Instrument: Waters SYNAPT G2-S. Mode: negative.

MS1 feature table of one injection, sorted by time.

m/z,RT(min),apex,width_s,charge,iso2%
788.766,0.91,2.2e3,4,-,-
976.754,0.91,2.1e3,4,-,-
992.726,0.91,2.1e3,4,1,35
892.792,0.91,2.0e3,5,-,-
348.895,0.91,1.9e3,4,-,-
876.818,0.91,1.4e3,3,-,-
940.714,0.91,1.4e3,4,-,-
808.832,0.91,1.1e3,4,-,-
1112.728,0.91,1.0e3,3,-,-
554.856,0.91,9.6e2,6,-,-
1144.675,0.91,9.5e2,4,-,-
584.804,0.91,9.4e2,4,-,-
1028.768,0.91,9.3e2,4,-,-
294.953,0.92,8.1e3,4,-,-
378.916,0.92,2.7e3,4,-,-
310.930,0.92,2.0e3,4,-,-
174.956,0.95,7.6e3,5,-,-
236.005,0.95,4.0e3,5,-,-
242.943,0.95,2.7e3,4,-,-
130.966,0.95,2.3e3,4,-,-
230.052,0.95,2.1e3,5,-,-
208.961,0.95,2.0e3,4,-,-
304.912,0.95,1.2e3,4,-,-
303.992,0.95,1.1e3,4,-,-
377.085,0.99,3.4e3,7,1,45
343.115,0.99,1.0e3,10,-,-
190.012,1.02,1.6e3,15,-,-
503.160,1.05,3.9e3,7,1,10
261.085,1.05,1.1e3,4,-,-
128.035,1.07,8.4e3,3,-,-
150.042,1.07,6.4e3,4,-,-
122.025,1.07,5.8e3,9,1,-
92.026,1.07,4.7e3,3,-,-
252.099,1.07,4.6e3,4,1,-
180.034,1.07,4.5e3,6,-,-
290.088,1.07,3.9e3,5,-,-
198.077,1.07,3.6e3,7,-,-
280.045,1.07,3.5e3,4,-,-
267.039,1.07,3.3e3,8,-,-
257.114,1.07,3.1e3,3,-,-
234.039,1.07,2.9e3,3,-,-
464.140,1.07,2.4e3,8,1,-
89.025,1.07,2.2e3,4,-,-
323.098,1.07,2.0e3,6,-,-
201.040,1.07,1.8e3,4,-,-
431.140,1.07,1.8e3,4,-,-
184.025,1.07,1.8e3,3,-,-
272.078,1.07,1.6e3,5,-,-
295.056,1.07,1.6e3,3,-,-
305.087,1.07,1.5e3,6,-,-
503.200,1.07,1.4e3,3,-,-
80.965,1.07,1.4e3,4,-,-
275.075,1.07,1.3e3,6,-,-
154.015,1.07,1.3e3,5,-,-
227.067,1.07,1.2e3,3,-,-
225.042,1.07,1.1e3,6,-,-
111.020,1.07,1.1e3,6,-,-
279.097,1.07,1.1e3,6,-,-
257.067,1.07,1.1e3,8,-,-
158.046,1.07,1.1e3,3,-,-
215.056,1.07,1.1e3,6,-,-
172.062,1.07,1.1e3,4,-,-
233.067,1.07,1.0e3,7,-,-
245.066,1.07,1.0e3,4,-,-
206.997,1.09,5.7e3,6,-,-
286.056,1.09,1.7e3,3,-,-
296.040,1.09,1.4e3,4,-,-
229.072,1.09,1.3e3,5,-,-
286.093,1.09,1.2e3,7,-,-
222.043,1.09,1.1e3,12,-,-
108.021,1.11,3.4e3,6,-,-
214.072,1.11,1.4e3,7,-,-
299.136,1.13,9.3e2,7,-,-
147.030,1.15,1.7e3,5,-,-
239.056,1.15,1.4e3,6,-,-
135.046,1.15,1.2e3,5,-,-
215.019,1.15,1.1e3,3,-,-
137.036,1.15,1.0e3,9,-,-
199.061,1.17,2.0e3,6,-,-
254.070,1.17,1.9e3,8,-,-
333.031,1.19,2.5e3,5,-,-
311.050,1.19,1.2e3,5,-,-
401.018,1.19,1.2e3,6,-,-
152.035,1.19,1.0e3,6,-,-
200.057,1.20,2.5e3,6,-,-
173.082,1.20,2.4e3,5,-,-
110.025,1.20,1.2e3,5,-,-
159.066,1.22,1.4e3,6,-,-
163.040,1.22,1.1e3,5,-,-
236.104,1.22,9.7e2,8,-,-
180.067,1.24,8.7e3,6,1,-
248.054,1.24,2.5e3,6,1,-
202.049,1.24,2.5e3,5,-,-
333.143,1.24,2.2e3,4,-,-
269.125,1.24,9.2e2,13,-,-
184.062,1.29,2.9e3,6,-,-
333.130,1.29,1.4e3,6,-,-
301.069,1.29,1.0e3,7,-,-
360.091,1.32,1.1e3,6,-,-
186.077,1.33,1.4e3,6,-,-
